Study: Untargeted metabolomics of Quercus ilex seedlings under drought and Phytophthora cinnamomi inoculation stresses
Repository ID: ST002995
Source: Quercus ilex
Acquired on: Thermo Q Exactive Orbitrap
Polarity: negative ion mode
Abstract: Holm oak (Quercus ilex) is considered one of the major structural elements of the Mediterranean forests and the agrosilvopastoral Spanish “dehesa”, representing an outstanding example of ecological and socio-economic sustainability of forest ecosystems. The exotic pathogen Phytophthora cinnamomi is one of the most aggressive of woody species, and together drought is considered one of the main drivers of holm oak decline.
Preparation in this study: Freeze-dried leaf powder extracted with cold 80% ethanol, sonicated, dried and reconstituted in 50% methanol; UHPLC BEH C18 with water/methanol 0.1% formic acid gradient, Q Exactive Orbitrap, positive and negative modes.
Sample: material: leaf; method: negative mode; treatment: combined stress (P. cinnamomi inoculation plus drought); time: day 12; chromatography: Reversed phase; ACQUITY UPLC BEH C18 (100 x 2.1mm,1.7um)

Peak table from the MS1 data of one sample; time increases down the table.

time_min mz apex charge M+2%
3.95 72.2693 4.4e6 - -
3.95 125.0240 4.1e6 - -
3.95 323.0327 2.6e6 - -
3.95 117.9286 2.4e6 - -
3.95 301.1035 2.0e6 - -
3.95 130.9440 1.9e6 - -
3.95 290.0581 1.7e6 - -
3.95 633.0713 1.5e6 1 -
3.95 481.1343 1.5e6 1 -
3.95 144.7899 1.3e6 - -
3.95 488.1560 8.0e5 - -
3.96 407.0072 5.5e6 1 -
3.96 109.0291 4.4e6 1 -
3.96 385.0327 3.4e6 1 -
3.96 112.9890 2.7e6 - -
3.96 123.0447 2.4e6 - -
3.96 165.0191 2.1e6 - -
3.96 144.9233 2.0e6 - -
3.96 191.0196 2.0e6 1 -
3.96 291.4176 2.0e6 - -
3.96 179.0348 1.5e6 - -
3.96 149.0240 1.5e6 - -
3.96 286.7493 1.4e6 - -
3.96 121.0291 1.3e6 - -
3.96 632.0613 1.2e6 - -
3.96 203.0711 1.1e6 - -
3.96 205.0504 9.1e5 - -
3.96 389.1090 8.2e5 - -
3.96 151.0399 6.8e6 - -
3.96 110.9756 3.8e6 - -
3.96 112.9874 3.6e6 - -
3.96 112.9896 2.1e6 - -
3.96 286.7546 2.1e6 - -
3.96 167.0347 1.4e6 - -
3.96 290.0887 1.1e6 - -
3.96 150.0558 9.8e5 - -
3.97 435.0927 2.6e6 1 -
3.97 283.0460 1.7e6 - -
3.97 78.9589 1.6e6 - -
3.97 114.9339 1.1e6 - -
3.97 625.1560 8.4e5 1 -
3.97 163.0397 3.8e6 1 -
3.97 463.0880 2.7e6 1 -
3.97 119.0500 1.5e6 - -
3.97 891.1336 1.2e6 2 -
3.97 203.0560 1.1e6 - -
3.97 311.0529 9.1e5 - -
3.98 112.9811 1.7e6 - -
3.98 849.2034 9.4e5 1 -
3.98 196.8947 9.1e5 - -
3.99 333.0614 1.7e6 - -
3.99 435.0697 4.3e6 1 5
3.99 746.0937 2.9e6 2 -
3.99 405.0805 2.5e6 1 -
3.99 204.0300 1.7e6 1 -
3.99 345.1188 1.5e6 1 -
3.99 731.0885 1.1e6 2 -
3.99 487.1667 8.0e5 1 -
3.99 756.1069 7.6e5 2 -
4.00 425.1453 1.9e6 - -
4.01 78.9590 2.7e6 - -
4.01 194.9464 1.3e6 - -
4.01 143.0348 1.3e6 - -
4.01 219.1236 3.6e6 1 -
4.01 329.0877 3.6e6 1 -
4.01 183.0297 1.9e6 1 -
4.02 495.0782 1.4e6 1 -
4.02 111.0088 9.5e5 - -
4.02 748.1092 1.6e6 2 -
4.02 584.1247 1.4e6 2 -
4.03 113.9888 5.9e6 - -
4.04 612.0755 3.2e6 2 -
4.04 659.1174 9.7e5 1 -
4.04 633.0733 1.2e6 - -
4.05 211.0611 1.8e6 1 -
4.05 389.1088 1.4e6 1 -
4.06 423.0933 3.0e6 1 -
4.06 483.0781 1.4e6 1 -
4.06 300.1088 7.6e5 - -
4.06 427.0315 8.6e5 1 -
4.07 508.1008 1.4e6 2 -
4.07 1017.2102 8.2e5 1 25
4.08 593.1301 4.8e6 1 8
4.08 481.0988 2.3e6 1 -
4.08 652.1329 1.6e6 2 -
4.08 576.0835 1.6e6 2 -
4.08 709.0786 4.1e6 2 -
4.08 607.1459 1.5e6 1 -
4.09 527.1405 2.7e6 1 5
4.09 257.1031 8.9e5 - -
4.10 138.0560 1.7e6 1 -
4.10 167.0349 1.5e6 - -
4.11 576.1273 8.5e6 2 -
4.11 465.1038 1.4e6 1 -
4.11 337.1140 1.1e6 1 -
4.11 625.1163 9.8e5 2 -
4.11 296.0775 8.0e5 - -
4.11 577.6320 7.9e5 - -
4.12 881.1938 2.0e6 1 17
4.12 167.0713 1.6e6 1 -
4.12 489.1980 8.8e5 1 -
4.12 165.0556 4.2e6 1 -
4.12 720.1590 2.7e6 2 -
4.12 439.1608 1.2e6 - -
4.13 300.1088 8.2e5 1 -
4.13 293.0304 2.0e6 1 -
4.13 112.9818 2.0e6 - -
4.13 313.0565 1.6e6 1 -
4.14 591.1144 1.7e6 1 -
4.14 287.0561 3.3e6 1 -
4.14 859.0741 8.7e5 2 -
4.15 675.1117 2.0e6 1 9
4.15 303.0510 1.7e6 1 -
4.15 241.1081 1.7e6 1 -
4.15 421.1135 1.1e6 1 -
4.15 413.1665 1.1e6 1 -
4.15 173.0818 8.9e5 - -
4.15 645.1225 8.2e5 1 -
4.15 588.0651 2.3e6 2 -
4.15 395.1558 1.0e6 1 -
4.15 575.1194 8.7e5 - -
4.15 499.0862 8.1e5 1 -
4.16 347.0770 1.1e6 1 -
4.16 361.0566 8.7e5 1 -
4.16 481.1355 8.0e5 1 -
4.16 617.1302 7.6e5 1 -
4.16 181.0870 7.9e5 - -
4.17 551.0391 2.4e6 2 -
4.17 581.0914 1.2e6 1 -
4.17 597.1072 1.1e6 1 -
4.17 519.0905 8.0e5 1 27
4.18 437.1089 2.7e6 1 -
4.18 297.0250 8.0e5 - -
4.18 633.0733 4.3e6 2 -
4.18 603.0705 2.7e6 2 -
4.18 483.0784 2.2e6 1 -
4.18 319.1185 7.7e5 - -
4.19 144.0453 3.8e6 - -
4.19 449.0726 8.1e5 1 -
4.20 439.1608 4.8e6 1 4
4.20 457.1716 1.9e6 1 -
4.20 348.1298 6.8e6 1 3
4.20 377.0876 3.5e6 1 4
4.20 161.0819 1.5e6 1 -
4.20 652.1326 1.3e6 2 -
4.20 389.0879 9.2e5 1 -
4.21 144.0454 5.8e6 1 -
4.21 181.0506 2.8e6 1 -
4.21 584.1065 1.3e6 2 -
4.21 321.1189 9.6e5 1 -
4.21 864.1902 9.2e5 - -
4.21 256.0227 8.9e5 1 -
4.21 286.0122 8.0e5 1 -
4.21 405.0859 1.8e6 1 -
4.21 443.0620 9.3e5 1 -
4.22 431.1557 2.5e6 1 -
4.22 860.0818 2.0e6 2 -
4.22 550.0856 9.5e5 2 -
4.22 447.1406 8.4e5 1 -
4.22 407.1347 7.6e5 1 -
4.22 403.1244 3.1e6 1 -
4.22 307.0095 9.3e5 1 -
4.22 313.0565 8.3e5 1 -
4.23 542.0337 7.6e5 2 -
4.24 113.9888 5.4e6 - -
4.24 469.1714 3.7e6 1 5
4.24 112.9896 1.8e6 - -
4.24 436.0883 1.0e6 1 -
4.24 219.1236 2.8e6 1 -
4.24 403.0669 7.9e5 1 -
4.25 285.1343 8.1e6 1 2
4.25 121.0294 6.3e6 1 -
4.26 113.9888 5.8e6 - -
4.26 78.9590 2.6e6 - -
4.26 291.0123 2.0e6 1 -
4.27 527.1403 2.9e6 1 5
4.27 407.0982 1.9e6 1 -
4.27 112.9820 1.7e6 - -
4.27 395.1921 5.7e6 1 3
4.27 382.1142 3.2e6 1 5
4.27 285.0615 2.3e6 1 -
4.27 551.0807 1.7e6 1 -
4.28 175.0611 3.4e6 1 -
4.28 445.1352 1.9e6 1 -
4.28 567.0965 1.8e6 1 -
4.28 557.1508 1.0e6 1 -
4.28 827.1232 8.4e5 1 -
4.28 511.1089 1.6e6 1 12
4.29 113.9887 6.3e6 - -
4.29 417.1401 9.0e5 1 -
4.29 489.0806 8.5e5 1 31
4.30 259.0722 1.5e6 1 13
4.30 358.1295 1.2e6 1 -
4.30 860.0819 4.0e6 2 -
4.31 165.0192 2.3e6 1 -
4.31 541.1691 1.9e6 1 -
4.31 511.1794 1.6e6 1 -
4.31 647.1980 2.4e6 1 7
4.31 807.0945 1.2e6 2 -
4.32 579.1503 2.4e6 1 8
4.33 523.1666 8.0e5 1 -
4.33 299.0406 1.8e6 1 -
4.33 425.1453 1.8e6 1 -
4.33 183.0297 9.1e5 - -
4.33 449.1089 8.5e5 - -
4.33 325.1403 8.1e5 1 -
4.34 175.0974 1.4e6 1 -
4.34 293.0279 8.6e5 1 -
4.34 436.0880 8.4e5 - -
4.34 285.0979 7.6e5 1 -
4.35 954.0976 2.3e6 2 -
4.35 409.0597 2.0e6 1 -
4.36 78.9590 2.7e6 - -
4.36 483.1143 5.3e6 1 5
4.36 784.0761 2.2e6 2 -
4.37 453.1191 3.1e6 1 4
4.37 501.1828 1.0e6 1 -
4.37 453.0674 1.0e6 1 -
4.37 243.0485 1.1e6 1 -
4.37 652.1327 1.1e6 2 -
4.37 834.0724 7.5e5 1 -
4.38 785.0839 5.2e6 2 -
4.38 175.0611 2.7e6 1 -
4.38 384.1451 1.8e6 1 -
4.38 307.0094 1.7e6 1 -
4.38 288.9990 1.2e6 1 -
4.38 143.0348 1.1e6 - -
4.38 709.0786 7.1e6 2 -
4.38 729.1456 3.3e6 1 15
4.38 112.9815 2.0e6 - -
4.38 247.0246 1.8e6 1 -
4.38 358.1295 1.2e6 1 -
4.38 245.0090 9.6e5 1 -
4.38 321.0250 7.5e5 1 -
4.39 395.1921 8.2e5 1 -
4.39 403.1244 7.6e5 - -
4.39 112.9818 1.6e6 - -
4.39 357.0826 7.8e5 1 -
4.39 347.1247 7.8e5 1 -
4.40 861.0897 4.6e6 2 -
4.40 325.0927 4.0e6 1 -
4.40 415.1245 5.6e6 1 4
4.40 538.0556 1.4e6 2 -
4.40 429.1036 1.2e6 1 -
4.41 355.1033 2.5e6 1 -
4.41 113.9888 6.0e6 - -
4.41 436.0882 1.2e6 1 -
4.42 347.0771 5.5e6 1 3
4.42 207.9311 1.0e6 - -
4.43 508.1008 1.3e6 2 -
4.43 593.1302 8.2e5 1 -
4.44 261.0880 3.3e6 - -
4.44 523.1666 5.6e6 1 7
4.44 273.0769 1.6e6 1 -
4.44 305.0778 7.5e5 1 -
4.45 259.0723 3.6e6 1 -
4.45 437.1089 1.5e6 1 -
4.45 216.9283 8.5e5 - -
4.46 78.9590 2.5e6 - -
4.46 315.1086 9.8e5 1 -
4.47 587.0572 5.9e6 2 -
4.47 407.0983 4.1e6 1 5
4.47 431.1193 1.5e6 1 -
4.48 199.0975 4.0e6 1 -
4.48 351.1294 8.6e5 1 -
4.48 675.1117 7.3e6 1 9
4.48 645.1225 4.1e6 1 8
4.48 691.1281 1.5e6 1 9
4.48 477.1380 1.3e6 1 -
4.48 613.1119 1.1e6 1 35
4.48 623.1408 1.1e6 1 -
4.48 493.1541 7.9e5 1 -
4.49 112.9816 1.9e6 - -
4.49 491.1230 1.6e6 1 -
4.49 575.1192 1.4e6 - -
4.49 635.0890 1.0e6 1 10
4.49 300.1087 4.9e6 1 -
4.49 100.9335 2.2e6 - -
4.50 113.9888 5.6e6 - -
4.50 576.1269 3.9e6 2 -
4.50 453.1614 9.4e5 1 -
4.51 459.1508 2.3e6 1 -
4.51 436.0877 1.1e6 1 -
4.51 437.0725 1.1e6 1 -
4.51 395.1193 8.5e5 1 -
4.51 195.0662 8.4e5 - -
4.52 319.0821 3.6e6 1 -
4.52 403.1244 2.9e6 1 5
4.52 471.1507 2.2e6 1 -
4.52 401.0876 8.1e5 1 -
4.52 113.9887 5.8e6 - -
4.52 337.0928 4.7e6 1 -
4.52 241.1081 2.9e6 1 -
4.52 541.0258 2.7e6 2 -
4.53 371.1345 2.2e6 1 -
4.53 541.2137 6.1e6 1 5
4.53 541.1924 5.9e6 1 -
4.53 229.0691 2.9e6 1 -
4.53 587.1980 1.6e6 1 -
4.53 571.2030 1.5e6 1 -
4.53 349.0927 1.1e6 1 -
4.53 593.1850 8.9e5 1 -
4.53 639.1697 7.6e5 1 -
4.54 259.0587 2.3e6 1 -
4.54 281.0406 8.1e5 - -
4.54 861.0895 6.5e6 2 -
4.54 113.9888 5.7e6 - -
4.54 323.0326 2.6e6 1 29
4.54 217.0505 2.0e6 1 -
4.54 131.0712 1.9e6 - -
4.54 429.1037 1.7e6 1 -
4.54 409.1503 1.4e6 1 -
4.55 215.0350 2.2e6 1 -
4.55 391.1012 7.6e5 - -
4.55 327.0720 8.9e6 1 4
4.55 439.1609 2.4e6 1 -
4.55 784.0761 1.8e6 2 -
4.56 467.1194 2.5e6 1 -
4.56 551.0390 1.6e6 2 -
4.56 617.1299 9.1e5 1 -
4.56 587.0572 2.8e6 2 -
4.56 168.9893 1.0e6 - -
4.56 395.1556 9.5e5 1 -
4.57 477.0674 4.3e6 1 5
4.57 531.1929 4.2e6 1 6
4.57 617.0496 2.5e6 2 -
4.58 469.1714 1.8e6 1 25
4.58 503.1772 9.6e5 1 -
4.58 335.0772 4.6e6 1 -
4.58 387.0487 3.0e6 1 -
4.58 78.9590 2.7e6 - -
4.58 357.0591 1.8e6 1 -
4.58 271.0612 8.2e5 1 -
4.58 211.0248 8.1e5 - -
4.58 325.0483 8.0e5 - -
4.59 403.0646 2.6e6 1 -
4.59 453.1035 9.0e5 1 -
4.59 469.1507 8.1e5 1 -
4.59 287.0561 7.5e5 1 -
4.59 512.0593 2.8e6 2 -
4.59 468.0438 1.5e6 2 -
4.59 353.1452 1.4e6 1 -
4.59 239.0561 8.7e5 - -
4.59 461.1434 7.6e5 - -
4.59 411.1873 7.6e5 1 -
4.60 447.1509 2.9e6 1 5
4.61 541.1926 3.5e6 1 -
4.61 285.1344 2.0e6 1 -
4.61 227.0925 1.5e6 1 -
4.61 587.1982 9.4e5 1 -
4.61 429.1401 3.0e6 1 -
4.61 467.0361 2.2e6 2 -
4.61 159.0662 1.4e6 - -
4.61 491.1231 1.3e6 1 -
4.61 499.1610 1.1e6 1 -
4.61 461.1300 8.4e5 1 -
4.62 303.0873 1.4e6 1 -
4.62 508.1009 9.7e5 2 -
4.62 395.1921 1.2e6 1 -
4.63 451.2188 1.0e6 - -
4.63 545.2450 9.7e5 1 -
4.63 323.0326 1.1e6 1 31
4.64 860.0820 1.6e6 2 -
4.64 177.0192 9.1e5 - -
4.64 293.1243 5.7e6 1 -
4.64 363.1197 1.2e6 1 -
4.65 547.0858 1.8e6 1 -
4.65 533.1873 1.8e6 1 -
4.65 517.0960 1.4e6 1 -
4.65 313.0565 1.3e6 1 -
4.65 397.1350 7.5e6 1 3
4.65 325.0928 3.6e6 1 -
4.65 543.1930 2.5e6 1 -
4.65 557.2449 2.0e6 1 6
4.65 351.1295 1.4e6 1 -
4.65 189.0768 1.2e6 - -
4.66 163.0400 2.3e6 1 -
4.66 223.0611 6.8e6 1 -
4.66 181.0506 2.8e6 1 -
4.66 119.0501 1.6e6 1 -
4.67 501.1828 8.1e6 1 5
4.67 382.1143 6.7e6 1 4
4.67 361.0928 1.9e6 1 -
4.67 865.1985 1.5e6 1 16
4.67 471.1719 1.1e6 1 -
4.67 553.1537 7.8e5 1 -
4.67 151.0400 7.8e6 1 -
4.67 435.1295 5.0e6 1 3
4.67 379.1607 2.9e6 1 -
4.67 477.1380 1.9e6 1 -
4.67 493.1540 1.5e6 1 -
4.67 110.9758 1.5e6 - -
4.67 323.0407 1.3e6 1 -
4.67 910.0785 1.2e6 2 -
4.67 481.1351 1.2e6 1 -
4.67 315.1197 8.2e5 - -
4.68 371.0981 7.3e6 1 3
4.68 107.0502 2.8e6 1 -
4.68 355.1033 2.0e6 1 -
4.68 872.0807 1.7e6 2 -
